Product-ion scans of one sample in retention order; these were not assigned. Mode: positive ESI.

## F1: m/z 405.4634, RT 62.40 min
207.086 | 3 / 237.116 | 10 / 262.961 | 3 / 268.911 | 34 / 277.108 | 29 / 291.179 | 4 / 293.169 | 80 / 294.150 | 14 / 295.144 | 30 / 305.179 | 12 / 321.152 | 25 / 331.238 | 14 / 333.086 | 19 / 335.193 | 100 / 336.273 | 6 / 347.210 | 4 / 348.022 | 4 / 352.992 | 7 / 359.211 | 8 / 360.085 | 6 / 360.400 | 8 / 363.179 | 7 / 364.086 | 14 / 369.179 | 11

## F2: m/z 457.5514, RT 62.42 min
221.992 | 3 / 238.961 | 3 / 242.929 | 2 / 261.123 | 36 / 267.961 | 4 / 275.148 | 2 / 281.773 | 3 / 301.170 | 5 / 304.929 | 2 / 311.146 | 10 / 313.146 | 100 / 314.029 | 5 / 327.251 | 6 / 329.086 | 5 / 331.148 | 3 / 334.242 | 3 / 343.156 | 28 / 361.304 | 2 / 369.199 | 43 / 370.214 | 8 / 371.148 | 3 / 373.102 | 6 / 375.148 | 3 / 384.336 | 3 / 385.148 | 3 / 389.087 | 18 / 397.304 | 3 / 411.307 | 16 / 412.242 | 3 / 419.201 | 3 / 440.386 | 3 / 441.336 | 5

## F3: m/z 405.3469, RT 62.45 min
208.991 | 3 / 237.242 | 7 / 245.211 | 7 / 249.054 | 5 / 252.054 | 5 / 268.959 | 4 / 270.017 | 7 / 277.113 | 21 / 277.224 | 3 / 285.273 | 14 / 291.898 | 8 / 293.136 | 100 / 294.086 | 18 / 295.180 | 14 / 304.179 | 12 / 316.929 | 3 / 321.113 | 42 / 335.209 | 92 / 335.409 | 3 / 336.168 | 17 / 336.902 | 6 / 337.898 | 5 / 344.179 | 26 / 348.180 | 7 / 359.226 | 8 / 360.184 | 12 / 360.418 | 7 / 361.273 | 8 / 373.230 | 26 / 375.305 | 25

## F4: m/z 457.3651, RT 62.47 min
216.178 | 3 / 237.023 | 2 / 261.091 | 48 / 287.117 | 4 / 288.114 | 4 / 298.278 | 3 / 299.336 | 4 / 304.952 | 3 / 305.155 | 5 / 311.165 | 2 / 313.128 | 100 / 314.201 | 4 / 327.055 | 3 / 327.282 | 3 / 329.054 | 4 / 343.211 | 20 / 357.992 | 7 / 369.243 | 37 / 370.267 | 9 / 371.169 | 14 / 373.202 | 2 / 383.398 | 4 / 387.150 | 5 / 387.902 | 4 / 388.087 | 3 / 389.128 | 23 / 389.324 | 4 / 390.141 | 6 / 396.211 | 9 / 411.283 | 12 / 412.242 | 4 / 428.117 | 4 / 438.217 | 4 / 439.398 | 2 / 448.322 | 6 / 453.274 | 6

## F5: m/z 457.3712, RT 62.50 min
223.086 | 3 / 232.055 | 4 / 245.148 | 7 / 261.085 | 68 / 262.119 | 6 / 265.900 | 7 / 272.211 | 3 / 275.038 | 7 / 287.273 | 5 / 313.138 | 100 / 313.290 | 17 / 314.098 | 7 / 321.860 | 2 / 327.054 | 2 / 328.149 | 3 / 330.117 | 2 / 342.179 | 2 / 343.260 | 7 / 357.210 | 2 / 369.197 | 51 / 370.191 | 12 / 371.054 | 3 / 373.305 | 5 / 388.104 | 7 / 389.081 | 39 / 390.061 | 2 / 390.338 | 5 / 410.211 | 7 / 411.255 | 21 / 420.222 | 10 / 424.305 | 4 / 429.243 | 6 / 438.430 | 4

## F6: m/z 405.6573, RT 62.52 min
216.146 | 10 / 235.114 | 3 / 238.023 | 9 / 257.274 | 6 / 266.053 | 4 / 267.145 | 4 / 268.915 | 9 / 275.148 | 4 / 277.118 | 22 / 279.179 | 15 / 291.111 | 15 / 293.182 | 100 / 294.118 | 6 / 295.156 | 35 / 301.211 | 8 / 317.116 | 5 / 319.241 | 6 / 319.961 | 11 / 320.805 | 19 / 321.271 | 38 / 328.867 | 11 / 335.199 | 70 / 336.180 | 10 / 336.898 | 41 / 337.929 | 5 / 347.961 | 9 / 359.179 | 4 / 360.208 | 9 / 360.356 | 3 / 369.117 | 7 / 373.054 | 7 / 387.117 | 12 / 388.256 | 40

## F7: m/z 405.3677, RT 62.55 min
216.242 | 15 / 261.084 | 4 / 268.978 | 9 / 277.117 | 19 / 292.117 | 6 / 293.073 | 73 / 295.367 | 5 / 319.273 | 9 / 321.157 | 20 / 321.258 | 6 / 327.181 | 4 / 333.398 | 13 / 335.199 | 100 / 336.136 | 31 / 337.180 | 4 / 347.148 | 3 / 348.117 | 5 / 358.116 | 4 / 358.341 | 6 / 359.054 | 6 / 359.285 | 4 / 360.159 | 20 / 360.251 | 3 / 376.117 | 4 / 387.222 | 18 / 387.336 | 2 / 390.023 | 8

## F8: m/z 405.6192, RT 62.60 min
222.055 | 5 / 223.897 | 4 / 248.992 | 7 / 259.022 | 3 / 276.072 | 11 / 291.233 | 13 / 293.180 | 70 / 294.146 | 22 / 315.180 | 7 / 320.934 | 41 / 321.152 | 43 / 335.175 | 100 / 336.961 | 20 / 337.961 | 9 / 346.336 | 8 / 359.192 | 18 / 360.333 | 3 / 387.220 | 30 / 388.336 | 11 / 398.056 | 13

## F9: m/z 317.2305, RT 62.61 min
225.086 | 30 / 256.242 | 56 / 261.991 | 29 / 272.086 | 58 / 296.180 | 100 / 299.009 | 72

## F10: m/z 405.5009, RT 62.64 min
210.051 | 4 / 232.242 | 13 / 236.117 | 11 / 260.304 | 17 / 268.916 | 9 / 273.273 | 22 / 291.072 | 42 / 293.182 | 100 / 317.273 | 14 / 321.118 | 32 / 322.179 | 17 / 335.318 | 88 / 336.113 | 18 / 336.309 | 10 / 336.959 | 12 / 337.276 | 10 / 338.179 | 10 / 359.157 | 76 / 360.211 | 5 / 362.210 | 9 / 363.304 | 25 / 369.117 | 28 / 376.336 | 5 / 387.236 | 40

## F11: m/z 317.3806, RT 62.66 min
248.930 | 100

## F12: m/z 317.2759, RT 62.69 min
232.866 | 39 / 271.149 | 100 / 272.055 | 77

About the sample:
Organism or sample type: Salinispora
Mass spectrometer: amaZon X
Preparation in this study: Crude extracts of Salinispora cultures analysed by LC-MS/MS in positive mode on an amaZon X ion-trap instrument.
Study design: Crude extracts of Salinispora isolates recovered from Brazil were profiled by LC-MS/MS to explore their secondary metabolites. The runs are one extract per isolate, with no treatment comparison.
This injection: method: positive mode, amaZon X ion trap; material: crude extract of culture
Dataset: Salinispora species from Brazil
Repository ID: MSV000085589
